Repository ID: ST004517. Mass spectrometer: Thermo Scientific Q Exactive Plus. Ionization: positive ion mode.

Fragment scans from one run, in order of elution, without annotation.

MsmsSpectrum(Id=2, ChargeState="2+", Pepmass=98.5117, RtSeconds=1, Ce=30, ms2=[(51.912,4),(53.039,6),(54.702,4),(55.055,9),(55.542,4),(55.935,8),(56.943,13),(57.034,7),(57.935,11),(60.339,4),(70.065,5),(71.050,8),(71.108,4),(72.937,33),(79.054,25),(81.070,100),(87.004,21),(88.004,6),(90.948,10),(94.323,4),(96.009,7),(97.009,4),(113.964,22),(115.963,6),(131.975,10),(145.020,4),(178.223,5)])

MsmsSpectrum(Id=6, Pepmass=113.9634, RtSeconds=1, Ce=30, ms2=[(65.325,91),(72.723,100),(78.080,100),(80.076,99),(97.614,95)])

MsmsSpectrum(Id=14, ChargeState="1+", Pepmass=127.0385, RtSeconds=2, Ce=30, ms2=[(55.369,97),(56.604,93),(94.532,100),(101.743,98)])

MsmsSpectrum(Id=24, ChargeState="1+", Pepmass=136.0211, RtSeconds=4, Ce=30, ms2=[(57.982,49),(67.444,54),(73.566,61),(75.204,46),(80.643,59),(111.670,43),(136.021,100)])

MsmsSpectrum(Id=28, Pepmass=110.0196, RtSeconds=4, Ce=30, ms2=[(59.149,87),(63.201,100),(63.845,92),(84.119,88)])

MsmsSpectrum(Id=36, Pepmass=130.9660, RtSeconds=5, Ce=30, ms2=[(114.787,94),(127.711,91),(129.457,100)])

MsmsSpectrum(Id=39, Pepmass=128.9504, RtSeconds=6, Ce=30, ms2=[(62.608,56),(66.610,67),(69.518,65),(69.521,100),(80.631,51),(97.421,55),(97.426,78),(99.221,50),(102.835,49),(109.266,54)])

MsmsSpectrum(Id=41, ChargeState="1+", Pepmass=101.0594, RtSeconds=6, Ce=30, ms2=[(57.916,60),(70.066,100),(73.946,56)])

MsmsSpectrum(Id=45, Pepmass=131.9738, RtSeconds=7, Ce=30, ms2=[(51.511,67),(54.759,70),(70.376,87),(72.938,100),(114.834,71)])

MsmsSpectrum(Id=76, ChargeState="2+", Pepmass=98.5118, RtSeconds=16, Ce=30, ms2=[(55.055,14),(56.943,11),(57.935,17),(59.379,4),(70.065,14),(70.094,7),(72.938,32),(76.590,5),(79.054,24),(81.070,100),(87.004,24),(87.008,4),(88.004,6),(90.947,12),(98.512,6),(108.517,5),(113.964,28),(131.974,17),(153.336,5)])

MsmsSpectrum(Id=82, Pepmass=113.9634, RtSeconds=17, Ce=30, ms2=[(65.006,49),(69.903,100),(71.782,55),(99.490,51)])

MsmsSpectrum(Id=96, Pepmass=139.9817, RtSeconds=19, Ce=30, ms2=[(70.055,15),(82.089,15),(116.966,100),(139.982,49)])

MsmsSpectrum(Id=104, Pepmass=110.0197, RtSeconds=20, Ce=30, ms2=[(57.374,78),(67.476,75),(86.640,81),(93.776,83),(94.963,77),(97.424,100),(98.763,88),(99.166,74),(103.633,77)])

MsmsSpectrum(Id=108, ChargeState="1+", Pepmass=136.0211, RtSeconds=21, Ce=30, ms2=[(60.690,44),(62.446,49),(97.425,45),(134.003,52),(136.021,100)])

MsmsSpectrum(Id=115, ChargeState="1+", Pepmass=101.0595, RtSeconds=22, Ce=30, ms2=[(50.704,69),(58.072,52),(65.207,60),(70.064,100),(73.360,53),(76.706,49),(97.425,64)])

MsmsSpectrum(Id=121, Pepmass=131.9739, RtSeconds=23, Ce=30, ms2=[(61.537,69),(63.805,72),(66.381,75),(70.048,76),(112.997,80),(116.226,87),(128.611,100)])

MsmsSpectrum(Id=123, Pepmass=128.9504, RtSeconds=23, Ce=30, ms2=[(51.765,87),(51.809,89),(60.349,85),(61.295,97),(62.738,87),(65.587,83),(70.673,80),(82.216,100)])

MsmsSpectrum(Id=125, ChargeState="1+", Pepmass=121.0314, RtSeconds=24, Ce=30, ms2=[(55.747,100),(65.099,96),(67.603,78),(97.424,94)])

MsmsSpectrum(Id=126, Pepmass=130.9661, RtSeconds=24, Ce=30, ms2=[(69.395,92),(96.300,100),(100.227,100),(101.009,91),(114.546,95)])

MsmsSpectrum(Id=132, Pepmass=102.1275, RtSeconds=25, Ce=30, ms2=[(59.380,71),(67.500,89),(70.675,73),(74.043,100)])

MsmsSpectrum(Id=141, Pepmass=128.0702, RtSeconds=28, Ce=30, ms2=[(51.334,83),(52.721,73),(60.408,68),(71.171,92),(71.999,78),(72.495,81),(81.828,100),(104.518,81),(112.829,83)])

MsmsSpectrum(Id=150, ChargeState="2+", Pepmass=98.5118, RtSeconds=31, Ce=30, ms2=[(55.055,15),(56.943,11),(57.935,12),(70.066,12),(71.049,9),(72.937,37),(79.054,21),(81.070,100),(87.004,14),(88.004,5),(90.948,11),(93.205,4),(113.964,21),(116.966,6),(131.974,10),(132.033,4),(158.074,5),(180.433,4)])

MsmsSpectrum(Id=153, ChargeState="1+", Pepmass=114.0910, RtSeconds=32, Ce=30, ms2=[(90.405,100)])

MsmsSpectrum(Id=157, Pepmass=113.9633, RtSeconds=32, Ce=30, ms2=[(56.192,96),(61.707,100),(68.696,84)])

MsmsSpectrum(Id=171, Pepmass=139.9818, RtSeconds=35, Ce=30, ms2=[(60.887,24),(80.945,26),(116.966,100),(139.982,94)])

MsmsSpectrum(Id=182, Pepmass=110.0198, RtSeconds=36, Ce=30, ms2=[(51.480,88),(55.940,96),(76.570,87),(80.851,93),(90.670,100),(105.664,96)])

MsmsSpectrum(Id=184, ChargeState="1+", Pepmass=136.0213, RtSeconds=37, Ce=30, ms2=[(69.179,51),(69.182,50),(86.205,31),(88.202,30),(95.699,32),(96.779,33),(97.426,40),(136.021,100)])

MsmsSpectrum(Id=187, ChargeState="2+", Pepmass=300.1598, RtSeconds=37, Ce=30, ms2=[(61.029,17),(73.029,11),(81.034,47),(82.065,11),(84.081,100),(85.028,32),(91.039,14),(97.028,14),(110.060,14),(111.044,16),(127.039,17),(128.070,16),(130.086,13),(201.123,16),(210.129,32),(216.118,20),(218.984,37),(222.118,11),(231.123,39),(237.123,17),(240.128,36),(246.128,14),(249.133,21),(255.133,23),(260.010,19),(264.139,16),(273.145,33),(282.150,21)])

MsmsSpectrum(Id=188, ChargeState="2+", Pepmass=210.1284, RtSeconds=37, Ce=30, ms2=[(67.055,7),(70.065,8),(81.034,47),(82.065,13),(83.049,4),(84.081,100),(85.028,4),(85.065,6),(85.084,5),(101.107,4),(110.060,11),(110.071,6),(111.044,9),(127.039,5),(128.071,8),(129.102,16),(129.594,4),(130.086,16),(135.594,14),(147.113,9),(168.599,10),(177.113,4),(192.609,4),(193.134,6),(201.615,6),(221.128,4),(228.122,5),(256.166,8)])

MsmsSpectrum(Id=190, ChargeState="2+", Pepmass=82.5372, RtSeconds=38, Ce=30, ms2=[(62.024,8),(71.029,100),(71.530,14),(72.028,6),(80.035,15),(80.535,2),(82.537,23),(94.045,3),(100.024,19),(101.025,2),(118.035,6),(123.040,2)])

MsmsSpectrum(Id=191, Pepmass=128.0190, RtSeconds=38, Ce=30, ms2=[(86.992,29),(100.024,53),(105.003,100),(128.019,83)])

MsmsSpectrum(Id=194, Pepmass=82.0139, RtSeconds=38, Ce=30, ms2=[(56.965,4),(62.024,6),(71.029,100),(80.035,20),(82.014,5)])

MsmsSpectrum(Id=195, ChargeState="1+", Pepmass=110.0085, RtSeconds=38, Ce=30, ms2=[(50.818,81),(54.166,95),(66.759,93),(69.745,83),(70.219,100),(70.222,92),(71.999,92)])

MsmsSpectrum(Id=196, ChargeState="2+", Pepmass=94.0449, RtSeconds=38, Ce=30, ms2=[(62.024,5),(71.029,100),(71.530,13),(72.028,6),(80.035,26),(80.535,4),(82.537,24),(83.038,4),(91.542,4),(94.045,3),(100.024,7),(118.035,3)])

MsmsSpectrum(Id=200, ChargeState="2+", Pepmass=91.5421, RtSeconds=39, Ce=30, ms2=[(65.039,4),(69.017,3),(71.030,3),(80.035,32),(80.535,4),(81.033,3),(82.014,15),(89.002,3),(89.040,7),(91.542,4),(97.424,3),(100.024,100),(101.025,11),(102.022,8),(117.051,5),(117.959,4),(118.035,67),(119.036,7),(120.032,5),(123.040,6),(135.061,3),(135.970,2),(136.045,21),(137.047,2),(141.051,6)])

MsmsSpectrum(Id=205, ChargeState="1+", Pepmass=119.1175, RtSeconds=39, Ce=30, ms2=[(68.841,100),(72.440,28),(81.782,26)])

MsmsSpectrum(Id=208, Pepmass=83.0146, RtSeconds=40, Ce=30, ms2=[(62.024,5),(71.029,100),(72.028,19),(80.035,20),(81.033,4)])

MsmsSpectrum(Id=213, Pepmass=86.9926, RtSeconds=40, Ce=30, ms2=[(68.983,9),(69.070,20),(70.074,100),(86.993,22)])

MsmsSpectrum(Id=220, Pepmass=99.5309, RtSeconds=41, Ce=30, ms2=[(55.055,31),(56.050,75),(56.965,29),(57.935,36),(58.066,58),(68.050,33),(69.070,64),(70.065,44),(72.045,66),(72.081,29),(79.054,39),(81.070,33),(82.014,100),(83.086,68),(84.081,79),(86.096,66)])

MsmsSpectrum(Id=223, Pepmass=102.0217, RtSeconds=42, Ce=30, ms2=[(54.263,54),(69.255,100),(75.880,52),(90.186,56),(97.422,93)])

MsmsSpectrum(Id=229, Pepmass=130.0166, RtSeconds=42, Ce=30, ms2=[(50.032,25),(53.731,28),(84.081,100),(97.423,35)])

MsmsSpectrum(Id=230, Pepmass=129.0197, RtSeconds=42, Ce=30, ms2=[(70.063,26),(74.915,18),(84.081,100),(85.962,19),(86.051,20)])

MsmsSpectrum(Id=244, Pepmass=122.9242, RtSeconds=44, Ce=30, ms2=[(54.067,36),(54.413,34),(55.751,38),(64.450,35),(69.188,45),(69.191,100),(97.424,70),(116.492,38)])

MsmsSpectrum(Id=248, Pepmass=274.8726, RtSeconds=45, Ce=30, ms2=[(122.924,100),(190.912,5),(206.886,2),(207.050,2)])

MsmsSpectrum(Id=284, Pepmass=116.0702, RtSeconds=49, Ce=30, ms2=[(79.457,100)])

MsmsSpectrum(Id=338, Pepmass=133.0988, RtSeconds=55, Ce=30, ms2=[(52.990,5),(74.024,5),(86.096,23),(87.100,100)])

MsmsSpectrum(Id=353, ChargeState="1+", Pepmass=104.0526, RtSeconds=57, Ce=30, ms2=[(58.603,79),(70.280,100),(74.448,73),(80.104,87),(97.421,100)])

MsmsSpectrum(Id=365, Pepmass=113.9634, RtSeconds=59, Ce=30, ms2=[(62.999,93),(72.932,94),(77.922,84),(92.705,96),(101.232,100)])

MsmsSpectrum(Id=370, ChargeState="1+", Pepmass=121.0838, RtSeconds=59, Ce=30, ms2=[(51.365,40),(57.137,43),(58.174,42),(60.253,45),(68.981,100),(68.984,52),(73.296,43),(97.424,98),(118.396,42)])

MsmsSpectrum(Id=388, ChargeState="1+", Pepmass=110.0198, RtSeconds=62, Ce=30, ms2=[(51.712,87),(52.913,84),(60.167,95),(61.459,99),(64.063,100),(69.183,92),(102.878,92)])

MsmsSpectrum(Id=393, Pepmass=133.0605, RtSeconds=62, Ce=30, ms2=[(51.020,74),(66.687,83),(66.742,100),(87.100,98)])
